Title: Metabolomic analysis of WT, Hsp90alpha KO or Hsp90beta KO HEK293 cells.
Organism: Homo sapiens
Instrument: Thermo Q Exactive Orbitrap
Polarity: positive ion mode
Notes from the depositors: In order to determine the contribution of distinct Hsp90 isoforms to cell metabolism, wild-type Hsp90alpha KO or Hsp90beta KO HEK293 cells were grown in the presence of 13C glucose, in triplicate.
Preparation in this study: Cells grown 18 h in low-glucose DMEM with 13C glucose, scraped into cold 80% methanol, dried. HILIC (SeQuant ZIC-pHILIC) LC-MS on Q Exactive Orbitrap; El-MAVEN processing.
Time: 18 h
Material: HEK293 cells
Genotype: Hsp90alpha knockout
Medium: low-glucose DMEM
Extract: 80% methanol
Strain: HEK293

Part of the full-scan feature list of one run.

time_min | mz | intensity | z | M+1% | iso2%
7.54 | 213.123 | 6.1e4 | - | - | -
7.54 | 148.043 | 6.0e4 | - | - | -
7.54 | 530.071 | 5.1e4 | - | - | -
7.54 | 201.123 | 4.9e4 | - | - | -
7.54 | 74.023 | 4.9e4 | - | - | -
7.54 | 376.117 | 4.9e4 | - | - | -
7.54 | 397.077 | 3.9e4 | - | - | -
7.54 | 188.079 | 3.7e4 | - | - | -
7.54 | 618.166 | 3.1e4 | - | - | -
7.54 | 171.942 | 3.0e4 | - | - | -
7.54 | 367.197 | 3.0e4 | - | - | -
7.54 | 308.047 | 2.9e4 | - | - | -
7.56 | 322.156 | 2.4e5 | - | - | -
7.56 | 150.053 | 2.4e5 | - | - | -
7.56 | 289.052 | 2.2e5 | - | - | -
7.56 | 232.049 | 2.0e5 | - | - | -
7.56 | 294.154 | 1.3e5 | - | - | -
7.56 | 248.026 | 1.2e5 | - | - | -
7.56 | 204.134 | 9.5e4 | - | - | -
7.56 | 316.136 | 9.5e4 | - | - | -
7.56 | 250.051 | 8.9e4 | - | - | -
7.56 | 150.070 | 5.7e4 | - | - | -
7.56 | 207.078 | 4.7e4 | - | - | -
7.56 | 133.036 | 4.6e4 | - | - | -
7.56 | 234.046 | 4.0e4 | - | - | -
7.56 | 149.092 | 3.8e4 | - | - | -
7.56 | 236.073 | 3.7e4 | - | - | -
7.56 | 361.033 | 3.7e4 | - | - | -
7.56 | 250.099 | 3.7e4 | - | - | -
7.56 | 542.148 | 3.5e4 | - | - | -
7.56 | 229.031 | 3.5e4 | - | - | -
7.56 | 154.086 | 3.0e4 | - | - | -
7.56 | 172.116 | 2.9e4 | - | - | -
7.56 | 199.169 | 2.9e4 | - | - | -
7.56 | 159.076 | 2.8e4 | - | - | -
7.58 | 221.092 | 1.1e5 | - | - | -
7.58 | 152.065 | 5.2e4 | - | - | -
7.58 | 146.019 | 4.9e4 | - | - | -
7.58 | 172.169 | 3.6e4 | - | - | -
7.58 | 203.081 | 3.6e4 | - | - | -
